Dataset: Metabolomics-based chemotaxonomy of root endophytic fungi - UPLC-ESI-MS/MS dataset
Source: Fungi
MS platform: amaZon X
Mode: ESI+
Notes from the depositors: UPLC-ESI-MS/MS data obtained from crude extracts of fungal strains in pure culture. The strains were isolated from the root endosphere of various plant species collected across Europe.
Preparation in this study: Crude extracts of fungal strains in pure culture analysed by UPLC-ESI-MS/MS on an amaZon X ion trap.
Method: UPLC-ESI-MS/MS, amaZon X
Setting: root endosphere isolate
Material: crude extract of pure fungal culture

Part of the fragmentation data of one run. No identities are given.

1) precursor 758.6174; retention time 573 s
very strong, 50-100%	730.4281
strong, 20-50%	731.4862
medium, 5-20%	405.1492 504.0716 519.2122 531.1835 585.3159 617.2761 618.2628 631.2748 631.4634 700.3893 714.4197 732.4645 739.3739 740.3792 741.3981
weak, 0-5%	393.0611 452.1782 484.2922 485.0897 503.0881 518.1885 533.1780 549.2638 560.2540 574.2525 583.1550 587.2446 591.0858 644.2395 649.2312 673.3470 697.3344 703.4954 722.1245

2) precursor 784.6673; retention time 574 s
very strong, 50-100%	765.4491 766.4725 768.3762
strong, 20-50%	318.0530 354.8971 373.0530 420.1781 498.1697 504.4319 505.0108 528.2629 543.1138 549.0465 550.1730 564.1573 584.2054 584.8657 631.1262 655.4303 669.2407 671.3058 673.3876 694.4012 700.4089 723.4354 724.2787 737.4387 738.3974 748.5209 749.4261 765.1302 766.1473 767.3171 767.5988 782.5013
medium, 5-20%	693.6155

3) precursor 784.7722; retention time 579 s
very strong, 50-100%	451.0243 555.0568 613.3553 694.3099 739.2098 765.2770 766.2328 767.4590 768.4795
strong, 20-50%	336.0843 346.0501 377.1330 394.9905 404.0532 447.9240 449.9812 465.1125 470.1154 473.2094 480.0533 487.0847 500.4299 503.0358 515.1158 541.2410 547.0979 583.1555 607.3030 609.3356 616.2095 658.2677 693.2147 703.2933 723.3093 749.5754 765.3962

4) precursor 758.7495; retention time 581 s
very strong, 50-100%	730.4524
strong, 20-50%	463.0953 731.4691
medium, 5-20%	276.9280 280.9596 361.1159 366.3346 463.9906 501.0720 531.1699 537.0535 545.2092 585.2612 599.2990 601.2240 617.3558 618.2032 631.3475 645.3424 659.2806 673.4739 714.5374 721.6567 723.4226 732.5245 739.1558 739.5269 740.4112 741.5267
weak, 0-5%	318.0893 319.0532 413.4914 462.0556 617.0537 678.3348 724.1157

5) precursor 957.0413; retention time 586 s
very strong, 50-100%	928.6641 929.6513
medium, 5-20%	758.4722 815.5674 816.5160 829.6042 843.5352 844.6030 871.5822 872.5960 930.6485 938.6362 939.6301
weak, 0-5%	702.4536 716.4261 744.5380 759.5070 817.5668 825.5966 826.6064 830.6425 842.5395 912.6351

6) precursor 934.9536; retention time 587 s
very strong, 50-100%	821.5577
strong, 20-50%	822.4882
medium, 5-20%	595.2951 651.3918 708.4035 764.4858 803.5652 823.4871 850.5508 916.6426
weak, 0-5%	482.1986 596.3494 609.2863 652.4117 765.4879 836.5848 849.5363 851.5668 906.6382 917.6044

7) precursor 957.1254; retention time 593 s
very strong, 50-100%	928.6973 929.6705
strong, 20-50%	930.6453
medium, 5-20%	758.4448 759.5090 815.5453 816.5950 825.5479 829.5985 842.5639 843.5058 844.5856 871.6016 872.5809 912.6210 913.6562 931.6409 938.6516 939.6090
weak, 0-5%	702.4834 817.6079 830.6021

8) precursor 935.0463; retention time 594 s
very strong, 50-100%	821.5444
strong, 20-50%	822.4944
medium, 5-20%	595.3003 609.3301 651.4356 708.4413 722.4841 764.5565 765.5289 823.5334 835.5155 916.5977
weak, 0-5%	482.2294 496.2022 538.2595 652.3899 709.4228 804.5494 836.5097 906.5557

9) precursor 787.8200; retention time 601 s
very strong, 50-100%	549.1735
strong, 20-50%	550.1360 670.4158
medium, 5-20%	415.1827 500.2238 501.2524 528.1960 551.1550 585.3021 586.3298 612.3135 613.3039 671.4026 716.4246
weak, 0-5%	367.0234 393.0428 442.1196 478.1286 527.2915 529.2616 631.2625 698.3853 715.4038 717.3701

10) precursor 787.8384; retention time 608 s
very strong, 50-100%	549.1572
strong, 20-50%	500.2372 550.1620 585.3209 670.3605
medium, 5-20%	366.9983 415.1615 501.2139 528.2347 586.3109 612.3083 613.2936 631.3448 671.4124 716.4168
weak, 0-5%	416.0807 527.2179 551.1166 614.3134 698.3698 715.4363

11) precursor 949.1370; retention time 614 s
very strong, 50-100%	835.5887 836.4891
medium, 5-20%	552.3588 609.3572 665.4244 666.4225 722.4326 778.5125 837.4984 930.6331
weak, 0-5%	496.2567 610.4021 723.4617 779.5911 817.5499 920.6357

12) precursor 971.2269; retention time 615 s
very strong, 50-100%	942.7180 943.6739
strong, 20-50%	944.6441
medium, 5-20%	716.5161 773.5847 829.5698 830.5687 856.5908 857.5782 858.5565 885.6297 886.6036 926.7096 945.6296 952.7034 953.6561
weak, 0-5%	731.4918 772.5239 839.5882 840.6176 927.6869 954.6734

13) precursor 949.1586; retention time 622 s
very strong, 50-100%	835.5633 836.4870
medium, 5-20%	609.3132 623.3680 665.4364 722.4482 736.4681 737.4663 778.5226 837.5151
weak, 0-5%	453.1915 496.2016 510.2366 552.2410 624.3337 723.4895 930.6236

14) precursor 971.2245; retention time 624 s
very strong, 50-100%	942.7300 943.6661
strong, 20-50%	944.6688
medium, 5-20%	829.6038 830.5903 843.6703 857.5901 885.5886 886.6733 952.6689 953.6579
weak, 0-5%	772.5248 839.5928 844.6060 856.5925 858.5867 871.5314 872.5741 926.6990 945.6732

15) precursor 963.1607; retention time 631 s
very strong, 50-100%	849.6117 850.5175
medium, 5-20%	510.2549 566.3264 623.3660 624.3670 679.4216 736.5103 792.5068 793.5701 851.5177
weak, 0-5%	397.1071 453.1594 680.4928 737.4243 831.6113 832.6563 934.7040 944.6595

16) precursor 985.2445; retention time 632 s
very strong, 50-100%	956.7843 957.6819
strong, 20-50%	843.6713
medium, 5-20%	730.4946 731.5804 786.5122 844.6359 853.6314 870.6124 871.6428 872.5914 899.6449 900.7037 958.6776 966.6802
weak, 0-5%	787.4502 854.6040 940.7197 959.7104 967.7145

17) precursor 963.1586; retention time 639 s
very strong, 50-100%	849.6081 850.5307
medium, 5-20%	510.2319 566.3259 623.3687 624.3605 679.5098 736.4879 737.4504 750.4893 792.5390 851.5122
weak, 0-5%	397.0859 453.1591 680.4529 751.4674 793.5977 831.6270 934.6682

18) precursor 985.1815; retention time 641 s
very strong, 50-100%	956.7595 957.7057
strong, 20-50%	958.6954
medium, 5-20%	843.6143 844.6396 871.6234 899.6154 966.6429 967.6828
weak, 0-5%	730.5565 772.5610 786.6009 853.5759 857.6085 870.6747 872.6272 885.5701 900.5956 959.6901

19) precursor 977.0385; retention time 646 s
very strong, 50-100%	863.5865
strong, 20-50%	750.4680 864.5599
medium, 5-20%	524.2903 637.4006 736.5207 751.4827 792.5782 948.6888 974.6727
weak, 0-5%	453.0802 566.3069 580.3894 638.3685 679.4486 693.4037 792.3427 806.6391 862.6769 958.6661

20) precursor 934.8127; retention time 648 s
very strong, 50-100%	821.5258
strong, 20-50%	595.3457 822.4774 906.6150
medium, 5-20%	354.1308 468.0858 538.2834 581.2663 596.3133 680.4301 708.4281 709.4013 764.5182 907.6108
weak, 0-5%	397.1943 425.0901 482.1467 496.1746 510.1825 582.2920 609.2986 835.4961 916.6221 917.6364

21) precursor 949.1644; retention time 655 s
very strong, 50-100%	835.5649 836.5306
medium, 5-20%	496.2154 552.3208 595.3250 609.3501 623.3548 665.3583 722.4564 723.4526 736.4884 778.5743 837.5153 920.6605 921.6421
weak, 0-5%	340.0954 354.0969 397.0681 482.2010 510.1791 553.3235 566.4117 610.4442 694.4550 779.4868 849.5400 850.5176 930.6489

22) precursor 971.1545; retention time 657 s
very strong, 50-100%	942.7383 943.6376
strong, 20-50%	944.6479
medium, 5-20%	772.5323 829.6534 856.5771 857.5901 871.5800 885.7023 886.6779 926.6774 952.6649
weak, 0-5%	716.5183 773.5477 830.6565 843.5427 844.6078 858.5963 899.6796 945.6643 953.6342

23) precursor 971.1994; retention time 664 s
very strong, 50-100%	942.7081 943.6678
strong, 20-50%	944.6561
medium, 5-20%	772.4883 773.5108 829.5780 856.6179 857.6186 871.5596 885.5698 886.6026 945.6735 952.6295
weak, 0-5%	696.4383 716.5308 830.6282 839.5804 843.5833 858.6393 872.6816 953.6123

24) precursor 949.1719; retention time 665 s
very strong, 50-100%	835.5832
strong, 20-50%	609.3337 722.4191 836.5109 920.6348
medium, 5-20%	354.1175 482.1844 496.2041 552.2894 595.3422 596.3147 610.3210 623.3832 723.4622 736.4882 778.5854 837.5421 921.6242
weak, 0-5%	566.3246 665.3837 694.4597 849.5748 922.5998

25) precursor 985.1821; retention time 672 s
very strong, 50-100%	956.7172 957.6727
medium, 5-20%	786.5484 843.6243 844.6271 871.6361 899.6532 900.6115 958.6223 966.6638 967.6672
weak, 0-5%	730.5029 787.3921 839.5264 857.5845 870.6108 872.6451 885.6270 940.6779 959.6613

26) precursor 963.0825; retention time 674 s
very strong, 50-100%	849.6057
strong, 20-50%	850.5402 934.6849
medium, 5-20%	354.1612 496.1991 510.2056 609.3197 610.3497 623.3504 624.3154 637.3716 736.4737 737.5013 792.5243 851.5262 935.6152
weak, 0-5%	397.0604 453.1517 467.1754 566.2875 679.4023 708.5324 793.5198 936.6715

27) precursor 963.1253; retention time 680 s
very strong, 50-100%	849.5757
strong, 20-50%	850.5294
medium, 5-20%	354.1529 496.1521 510.1822 566.2908 609.3611 623.3572 624.3708 736.4697 737.4532 792.5806 851.5397 934.6823 935.6458
weak, 0-5%	397.0775 453.2905 467.1360 497.2542 567.2885 610.3527 637.4094 708.4805 936.6406

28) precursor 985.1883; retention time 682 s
very strong, 50-100%	956.7655 957.6978
strong, 20-50%	958.6707
medium, 5-20%	786.6134 787.5444 843.6199 844.6323 870.6471 871.6628 885.5662 899.6441 900.6440 959.7170 966.6839
weak, 0-5%	710.4996 730.5844 754.4336 853.5714 854.5919 857.6229 872.6015 940.8003 941.7369 967.6556

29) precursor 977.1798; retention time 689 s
very strong, 50-100%	863.6163
strong, 20-50%	637.4004 864.5243 948.7155
medium, 5-20%	354.1280 467.1648 510.2568 580.3118 623.3795 624.3729 638.4528 750.5145 751.4855 806.5481 865.5648 949.6617 970.6752 971.6603 972.6526
weak, 0-5%	511.2098 524.2687 736.5101

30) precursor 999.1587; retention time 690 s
very strong, 50-100%	970.7833 971.7169
strong, 20-50%	972.6686
medium, 5-20%	800.6410 857.6435 858.6285 884.6830 885.5797 899.6595 913.6115 973.6509 980.6448 981.7498
weak, 0-5%	744.5799 768.4604 801.5609 886.5851 900.5908 914.6450 954.7897

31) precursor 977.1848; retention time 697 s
very strong, 50-100%	863.6053
strong, 20-50%	864.5378 948.7250
medium, 5-20%	354.0929 510.1723 524.2002 580.3278 623.3766 637.3590 638.3722 750.5028 751.4341 865.5690 949.6902
weak, 0-5%	397.1167 467.1402 468.1650 624.3494 722.5141 806.5330 807.5685 950.7324

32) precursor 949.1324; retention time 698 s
very strong, 50-100%	863.6669
strong, 20-50%	806.5319
medium, 5-20%	354.0883 421.8347 467.1092 510.0501 535.2045 580.4247 606.2725 637.0078 648.4886 722.5192 736.4219 791.4597 834.7061 835.5610 874.5506 887.8129 920.5069 931.7171 943.6738 944.6301
weak, 0-5%	336.0223 422.0348 524.1784 581.2719 591.1780 623.2407 697.2097 720.4599 750.3329 832.7095 845.4596 849.9280 864.5480 929.5841

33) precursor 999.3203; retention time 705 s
very strong, 50-100%	970.7615 971.7115
strong, 20-50%	972.6608
medium, 5-20%	800.5846 801.5677 857.5977 858.6657 884.6437 885.6161 913.6766 914.6776
weak, 0-5%	631.3890 673.4228 744.4362 745.6054 867.5599 868.6607 886.6426 954.7716 973.6537 980.6375 981.6710

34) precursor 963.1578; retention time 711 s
very strong, 50-100%	849.6025
strong, 20-50%	623.3619 736.4479 850.5253
medium, 5-20%	354.1210 496.1795 566.3174 609.3704 624.3304 708.4626 737.4641 851.5679 934.6600 935.6978
weak, 0-5%	453.0222 510.1146 524.1943 610.3140 637.3992 792.5115

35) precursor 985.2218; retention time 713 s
very strong, 50-100%	956.7333 957.6893
strong, 20-50%	958.6739
medium, 5-20%	843.5961 871.5977 899.6371 940.7706
weak, 0-5%	730.5261 844.5190 857.6520 858.5817 870.5867 885.5538 900.7411 966.6930

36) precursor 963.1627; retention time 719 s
very strong, 50-100%	849.5969
strong, 20-50%	623.3806 736.4723 850.5410
medium, 5-20%	354.0926 453.1505 496.1869 510.2827 566.3154 609.3593 624.3636 708.4545 737.4859 792.5542 851.5441 934.6678 935.6232
weak, 0-5%	610.3842 637.3655 709.5196

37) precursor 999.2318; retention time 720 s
very strong, 50-100%	970.7810 971.7329
strong, 20-50%	972.6839
medium, 5-20%	857.6674 858.6558 884.7062 885.6436 913.7000 914.6824 954.7527 980.7188
weak, 0-5%	744.5419 800.5519 801.4709 886.7061 955.7747 973.6807 981.7167

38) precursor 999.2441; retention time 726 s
very strong, 50-100%	970.8047 971.7236
strong, 20-50%	972.6512
medium, 5-20%	744.5883 857.6421 858.6151 859.6726 884.6433 885.6022 913.6168 914.6436 980.8013
weak, 0-5%	800.5931 801.6038 899.6180 973.6926 981.6852

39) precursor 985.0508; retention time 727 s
very strong, 50-100%	956.7375 957.7026
strong, 20-50%	958.6566
medium, 5-20%	730.4855 843.6891 844.6319 853.6407 871.6714 885.5557 899.6442 900.5951 966.6507
weak, 0-5%	710.4388 731.5020 786.5865 787.4612 789.5322 857.6425 858.6338 940.7352 967.6458

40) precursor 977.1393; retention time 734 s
very strong, 50-100%	863.6119 864.5531
strong, 20-50%	637.3902 750.5066 948.7123
medium, 5-20%	354.1206 467.1679 510.2377 580.3982 623.3784 638.3793 722.5501 751.4939 806.5624 865.5791 949.6675 971.6661 972.6884
weak, 0-5%	581.3983 624.3682 807.6082 970.7335
